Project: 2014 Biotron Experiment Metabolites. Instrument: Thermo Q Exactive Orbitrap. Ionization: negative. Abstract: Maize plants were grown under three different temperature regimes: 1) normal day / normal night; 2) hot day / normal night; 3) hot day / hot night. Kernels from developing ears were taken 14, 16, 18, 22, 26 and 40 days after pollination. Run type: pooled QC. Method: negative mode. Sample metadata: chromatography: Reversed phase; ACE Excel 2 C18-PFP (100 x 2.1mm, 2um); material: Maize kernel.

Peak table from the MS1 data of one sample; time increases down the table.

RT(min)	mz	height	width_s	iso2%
2.39	288.9646	1.3e5	9	-
2.39	369.0049	7.6e4	10	-
2.39	206.9152	7.2e4	12	-
2.39	386.9421	5.5e4	9	-
2.39	390.9866	5.3e4	8	-
2.39	224.9518	4.4e5	12	-
2.39	139.0012	3.3e5	13	-
2.39	198.9526	2.3e5	12	-
2.39	368.9788	1.2e5	11	-
2.39	318.9549	1.1e5	10	-
2.39	223.9557	4.3e4	12	-
2.39	398.9680	3.8e4	8	-
2.39	232.9882	3.5e4	12	-
2.40	268.9591	3.8e5	16	-
2.40	294.9748	2.5e5	10	19
2.40	325.0145	1.1e5	10	-
2.40	178.9939	8.3e4	14	-
2.40	314.9865	5.8e4	9	-
2.40	259.0315	5.4e4	8	-
2.40	214.9485	4.1e4	9	-
2.40	246.9768	1.6e5	13	-
2.40	284.9311	1.5e5	15	-
2.40	214.9963	1.4e5	11	-
2.40	456.9650	3.8e4	7	-
2.41	250.9780	1.9e5	15	-
2.41	258.9594	1.2e5	14	-
2.41	176.9748	1.2e5	13	-
2.41	290.9666	7.3e4	10	-
2.41	413.0003	5.0e4	7	-
2.41	282.9160	4.2e4	12	-
2.41	236.9778	4.1e5	12	-
2.41	236.9687	1.3e5	11	-
2.41	434.9825	8.4e4	8	-
2.41	440.9996	5.9e4	9	-
2.42	173.0088	2.9e5	23	-
2.42	226.9487	3.6e4	13	-
2.43	103.0397	5.3e4	13	-
2.43	318.9650	3.5e4	15	-
2.44	174.9777	3.8e5	14	-
2.44	196.9599	9.9e4	15	-
2.44	116.9931	5.3e4	4	-
2.44	430.9495	3.7e4	12	-
2.44	257.9471	3.5e4	9	-
2.44	117.0333	1.5e5	6	-
2.44	362.9633	9.7e4	10	-
2.44	292.9389	8.4e4	14	-
2.44	201.9968	6.8e4	11	-
2.44	198.9566	3.8e4	13	-
2.44	225.9516	3.8e4	2	-
2.45	252.9939	1.3e5	14	-
2.45	117.0529	1.1e5	2	-
2.45	90.9932	5.3e4	2	-
2.46	264.9467	5.2e4	18	-
2.46	125.0243	4.6e4	89	-
2.47	274.9763	3.9e5	18	-
2.47	162.8390	3.4e4	4	-
2.48	352.9185	6.4e4	17	-
2.48	404.9330	5.3e4	19	-
2.48	96.9597	2.4e5	7	-
2.48	360.9262	5.4e4	16	-
2.50	410.9501	3.6e4	8	-
2.55	455.1017	3.3e4	29	-
2.56	197.9628	3.8e4	19	-
2.59	96.9597	2.2e5	2	-
2.60	75.0081	1.2e5	60	-
2.64	151.0261	1.4e5	14	-
2.65	276.0170	4.1e4	11	-
2.66	96.9597	2.4e5	17	-
2.66	111.0085	7.0e4	2	-
2.69	111.0085	6.0e4	2	-
2.72	88.9967	4.4e4	28	-
2.75	111.0085	6.0e4	5	-
2.78	112.9724	3.3e4	9	-
2.81	111.0086	4.7e4	6	-
2.82	118.0144	3.4e4	168	-
2.91	111.0086	4.9e4	14	-
2.94	96.9597	2.4e5	15	-
2.96	90.9929	6.3e4	1	-
2.99	134.9935	3.8e4	87	-
3.00	289.0672	1.8e5	21	-
3.01	243.0620	2.5e5	20	-
3.01	311.0498	4.0e4	19	-
3.01	279.0385	3.4e4	18	-
3.01	89.9909	2.0e5	108	-
3.01	88.9784	4.7e4	4	-
3.04	312.9419	2.2e5	226	-
3.04	196.9207	1.4e5	215	-
3.04	178.9576	9.7e4	214	-
3.04	256.9004	5.7e4	211	-
3.04	176.9358	2.7e5	366	-
3.05	110.9698	4.8e5	283	-
3.05	137.0357	2.1e5	14	-
3.05	172.9403	7.8e4	228	-
3.08	146.9610	1.7e5	42	-
3.08	208.9466	9.2e4	238	-
3.08	115.0400	1.3e5	24	-
3.08	78.9585	3.9e4	45	-
3.15	232.9023	8.9e4	223	-
3.15	183.0271	3.5e4	15	-
3.16	111.0085	4.4e4	2	-
3.16	150.9628	5.0e4	200	-
3.17	191.0558	3.9e4	16	-
3.19	88.9785	4.0e4	5	-
3.19	112.9725	3.4e4	3	-
3.21	240.9103	6.0e4	187	-
3.24	96.9597	2.1e5	6	-
3.25	146.9610	1.9e5	27	-
3.26	219.0142	4.2e4	15	-
3.26	344.8795	3.5e4	103	-
3.27	111.0085	4.5e4	7	-
3.28	298.0695	3.8e4	24	-
3.29	88.9783	4.0e4	3	-
3.33	96.9597	2.0e5	5	-
3.33	112.9822	4.4e4	5	-
3.33	88.9966	4.0e4	4	-
3.33	91.0126	3.7e4	5	-
3.33	85.0290	3.5e4	16	-
3.35	262.9781	6.8e4	13	-
3.35	240.9962	4.9e4	12	-
3.35	111.0085	4.9e4	7	-
3.35	129.0194	3.9e5	14	-
3.35	194.9913	8.0e4	13	-
3.36	173.0088	3.0e5	15	-
3.36	96.9597	2.1e5	22	-
3.36	150.9826	3.9e4	206	-
3.36	175.0244	1.2e5	16	-
3.37	112.9724	3.4e4	5	-
3.43	111.0085	5.6e4	4	-
3.43	318.8295	5.3e4	370	-
3.44	88.9657	3.5e4	5	-
3.45	84.9902	1.7e5	205	-
3.45	268.9522	7.7e4	204	-
3.45	290.9347	6.7e4	195	-
3.45	220.9392	1.3e5	228	-
3.46	112.9724	3.8e4	7	-
3.46	88.9969	4.1e4	5	-
3.49	111.0085	4.6e4	4	-
3.49	157.9786	3.9e4	207	-
3.49	75.0081	1.1e5	29	-
3.51	112.9822	4.5e4	5	-
3.52	178.9831	5.5e4	212	-
3.52	270.0357	3.6e4	14	-
3.52	238.0253	3.4e4	14	-
3.53	316.0415	2.7e5	14	-
3.53	384.0284	7.2e4	16	-
3.53	249.0570	7.1e4	15	-
3.54	418.9022	5.3e4	196	-
3.54	180.0663	2.4e5	15	-
3.54	310.0245	6.4e4	14	-
3.54	378.0112	4.9e4	15	-
3.54	247.0257	3.4e4	11	-
3.55	179.0382	1.3e5	12	-
3.55	325.9963	5.9e4	15	-
3.55	383.1217	4.6e4	9	-
3.55	317.0445	3.6e4	14	-
3.56	300.0253	4.8e4	14	-
3.57	334.0042	4.5e4	15	-
3.60	146.9610	1.8e5	12	-
3.61	297.1187	1.5e5	20	-
3.65	78.9585	4.0e4	72	-
3.66	188.0563	5.7e4	17	-
3.66	111.0085	3.6e4	4	-
3.67	144.9230	5.4e4	217	-
3.70	91.0126	3.5e4	20	-
3.70	111.0085	4.1e4	4	-
3.70	121.0294	3.4e4	59	-
3.72	170.9442	4.2e4	80	-
3.73	88.9785	3.6e4	5	-
3.74	112.9723	3.4e4	4	-
3.76	96.9597	1.9e5	21	-
3.77	662.1028	1.1e5	18	-
3.79	111.0085	4.4e4	5	-
3.79	709.1108	3.9e4	19	-
3.81	708.1087	1.4e5	21	-
3.82	663.1101	1.1e5	21	-
3.83	730.0904	7.9e4	18	-
3.84	540.0534	3.3e4	16	-
3.95	75.0081	1.1e5	16	-
3.95	88.9788	3.9e4	4	-
3.96	111.0086	4.0e4	9	-
3.99	218.9458	2.0e5	221	-
4.01	424.9192	6.7e4	203	-
4.01	111.0085	3.4e4	5	-
4.02	146.9610	1.8e5	38	-
4.02	262.9353	1.1e5	209	-
4.02	322.8977	4.3e4	22	-
4.02	118.9926	3.9e4	11	-
4.02	216.9290	3.4e4	125	-
4.02	224.9630	1.6e5	218	-
4.02	170.9214	7.0e4	204	-
4.02	112.9822	5.1e4	11	-
4.02	242.9057	4.0e4	101	-
4.04	228.9597	1.3e5	218	-
4.04	134.9934	4.2e4	17	-
4.04	202.9411	3.6e4	176	-
4.04	91.0126	3.4e4	21	-
4.05	306.9259	1.3e5	226	-
4.05	128.9805	6.2e4	217	-
4.05	112.9722	3.7e4	7	-
4.07	222.9476	3.6e4	39	-
4.08	201.9683	6.9e4	214	-
4.08	111.0085	4.0e4	10	-
4.09	284.9171	5.0e4	199	-
4.10	96.9597	1.9e5	8	-
4.10	128.0102	5.7e4	24	-
4.11	186.9647	7.2e4	229	-
4.12	152.9585	1.1e5	237	-
4.13	188.9126	1.8e5	215	-
4.13	314.9322	9.5e4	212	-
4.18	88.9784	3.5e4	8	-
4.22	185.0428	3.7e4	11	-
4.23	96.9597	1.9e5	6	-
4.24	117.0556	1.0e5	13	-
4.26	196.8940	4.6e4	303	-
4.27	154.9465	5.8e4	280	-
4.29	111.0085	3.5e4	5	-
4.30	104.9537	1.3e5	165	-
4.33	198.9180	6.2e4	250	-
4.34	96.9597	1.9e5	9	-
4.35	92.0066	1.7e5	17	-
4.35	178.9775	1.3e5	275	-
4.35	334.9106	1.3e5	298	-
4.35	102.9486	5.8e4	309	-
4.35	112.9822	5.0e4	11	-
4.35	201.9322	3.4e4	304	-
4.36	90.9927	7.8e4	2	-
4.37	75.0081	1.0e5	21	-
4.41	88.9968	5.1e4	11	-
4.41	91.0127	4.4e4	11	-
4.41	78.9585	3.6e4	3	-
4.44	111.0086	3.8e4	10	-
4.45	170.9414	2.3e5	280	-
4.45	146.9610	1.8e5	34	-
4.45	92.0066	1.7e5	7	-
4.52	402.8982	4.5e4	169	-
4.52	266.9232	9.9e4	284	-
4.52	297.1187	4.4e4	23	-
4.52	112.9729	4.0e4	5	-
4.55	200.9329	9.7e4	286	-
4.55	96.9597	2.0e5	18	-
4.56	90.9937	6.3e4	6	-
4.57	328.8938	4.3e4	253	-
4.60	75.0081	1.0e5	12	-
4.63	171.9411	7.5e4	272	-
4.63	111.0085	3.5e4	7	-
4.66	264.9077	3.7e4	189	-
4.67	376.9020	5.1e4	212	-
4.68	111.0086	3.4e4	11	-
4.69	88.9783	3.4e4	8	-
4.69	128.9473	4.6e4	256	-
4.69	112.9822	4.5e4	3	-
4.73	78.9585	3.9e4	31	-
4.73	146.9466	8.9e4	226	-
4.74	220.9236	3.4e4	230	-
4.76	91.0125	4.2e4	20	-
4.76	174.9339	5.3e4	245	-
4.81	92.0066	1.7e5	23	-
4.82	75.0082	1.0e5	10	-
4.82	286.9335	4.7e4	204	-
4.84	266.9052	3.3e4	224	-
4.85	88.9783	4.4e4	2	-
4.85	112.9721	3.7e4	6	-
4.85	90.9937	3.7e4	6	-
4.88	96.9597	1.9e5	9	-
4.88	112.9822	4.8e4	8	-
4.89	131.0348	3.0e5	14	-
4.89	221.0044	3.6e4	14	-
4.91	199.0224	5.6e4	14	-
4.94	196.9410	1.4e5	296	-
4.94	144.9422	8.1e4	280	-
4.94	111.0085	3.6e4	8	-
4.95	96.9597	1.7e5	4	-
4.95	112.9724	4.3e4	9	-
4.95	90.9938	4.2e4	3	-
4.95	136.9097	4.6e4	306	-
4.96	240.9282	1.6e5	228	-
4.97	92.0066	1.6e5	2	-
4.97	246.9448	2.0e5	218	-
5.00	78.9585	3.4e4	7	-
5.00	199.9358	8.7e4	289	-
5.00	88.9967	4.5e4	6	-
5.00	91.0125	4.2e4	12	-
5.01	96.9597	1.9e5	6	-
5.03	90.9920	7.6e4	3	-
5.07	75.0081	9.3e4	4	-
5.07	117.0556	3.4e4	13	-
5.08	308.9152	9.6e4	220	-
5.10	92.0066	1.8e5	15	-
5.11	96.9597	1.9e5	2	-
5.11	194.9244	3.5e4	165	-
5.13	75.0081	9.0e4	5	-
5.14	204.9017	4.8e4	254	-
5.14	111.0086	3.5e4	10	-
5.14	112.9724	3.9e4	6	-
5.14	90.9937	3.6e4	5	-
5.16	173.9369	5.1e4	257	-
5.20	344.0397	3.6e4	41	-
5.21	204.0877	3.5e4	20	-
5.23	96.9597	2.0e5	8	-
5.23	92.0065	1.6e5	4	-
5.23	112.9822	5.9e4	5	-
5.25	90.9920	7.4e4	15	-
5.30	146.9610	1.8e5	48	-
5.31	112.9726	4.2e4	5	-
5.31	78.9585	3.8e4	17	-
5.31	111.0085	3.4e4	3	-
5.32	96.9597	2.0e5	13	-
5.32	248.9183	1.1e5	283	-
5.32	112.9822	5.1e4	11	-
5.33	222.9195	5.5e4	232	-
5.35	78.9585	3.6e4	3	-
5.35	100.0036	8.2e4	6	-
5.37	75.0081	9.8e4	14	-
5.37	90.9937	5.6e4	5	-
5.42	223.0645	5.5e4	21	-
5.42	92.0065	1.7e5	6	-
5.42	93.0075	8.7e4	272	-
5.44	197.9398	1.3e5	286	-
5.45	199.9399	3.7e4	268	-
5.46	250.0579	4.3e4	19	-
5.48	92.0066	1.7e5	5	-
5.48	75.0081	9.2e4	4	-
5.48	264.8812	3.3e4	292	-
5.51	96.9597	1.9e5	4	-
5.51	75.0081	9.2e4	1	-
5.53	78.9585	3.8e4	23	-
5.53	272.8897	3.7e4	218	-
5.55	96.9597	1.8e5	2	-
5.56	142.9749	5.1e4	343	-
5.60	112.9822	4.8e4	4	-
5.64	90.9920	6.5e4	14	-
5.65	96.9597	1.9e5	5	-
5.67	188.9074	5.8e4	269	-
5.69	88.9782	4.1e4	15	-
5.69	90.9937	3.8e4	8	-
5.69	112.9722	3.8e4	15	-
5.72	75.0081	9.7e4	12	-
5.76	96.9597	2.0e5	6	-
5.79	100.0036	1.2e5	25	-
5.80	92.0065	1.8e5	17	-
5.80	91.0128	3.4e4	6	-
5.81	87.0083	3.3e5	290	-
5.84	146.9610	1.7e5	24	-
5.84	112.9724	3.8e4	8	-
5.84	92.0066	1.7e5	2	-
5.84	111.0086	3.6e4	15	-
5.89	112.9822	4.5e4	5	-
5.91	313.0984	6.3e4	8	-
5.92	84.9902	1.2e5	48	-
5.92	134.0471	7.7e4	23	-
5.92	266.0895	3.7e4	10	-
5.93	92.0066	1.8e5	5	-
5.93	302.0658	6.4e4	10	-
5.94	380.0815	5.8e4	9	-
5.95	75.0081	1.0e5	15	-
5.95	90.9933	4.5e4	5	-
5.98	96.9597	2.0e5	8	-
5.99	505.9884	3.4e4	75	-
6.02	100.0036	1.5e5	24	-
6.02	103.0033	3.9e4	46	-
6.03	92.0066	1.9e5	26	-
6.04	91.0125	4.6e4	11	-
6.04	111.0086	3.4e4	17	-
6.05	130.0144	5.4e4	45	-
6.09	185.0428	3.8e4	6	-
6.10	96.9597	2.0e5	5	-
6.10	345.0802	4.4e4	8	-
6.10	191.0195	3.4e4	40	-
6.11	117.0556	1.4e5	9	-
6.11	277.0924	1.3e5	7	-
6.12	323.0980	5.0e4	8	-
6.13	88.0035	1.2e5	36	-
6.13	75.0081	1.1e5	13	-
6.13	90.9937	3.8e4	19	-
6.14	96.9597	1.9e5	4	-
6.17	112.9822	6.6e4	20	-
6.19	155.9913	4.1e4	74	-
6.20	88.0035	1.3e5	2	-
6.21	91.0126	4.1e4	27	-
6.22	341.0905	1.5e5	7	-
6.22	409.0782	3.5e4	6	-
6.24	100.0036	1.3e5	6	-
6.24	131.0348	1.0e5	8	-
6.24	84.0085	5.7e4	63	-
6.25	96.9597	1.9e5	3	-
6.26	267.0731	7.6e4	5	-
6.26	371.5377	4.5e4	15	-
6.31	96.9597	2.0e5	5	-
6.31	112.9725	4.1e4	13	-
6.32	218.1032	4.9e4	5	-
6.32	686.0980	3.3e4	10	-
6.33	664.1179	1.1e5	10	-
6.34	277.0858	3.6e4	6	-
6.35	91.0008	6.1e4	78	-
6.35	300.0463	5.5e4	6	-
6.35	363.0904	6.9e4	4	-
6.35	310.0013	5.3e4	5	-
6.36	295.1034	2.6e5	4	-
6.36	164.0714	9.1e4	6	-
6.37	232.0589	1.4e5	6	-
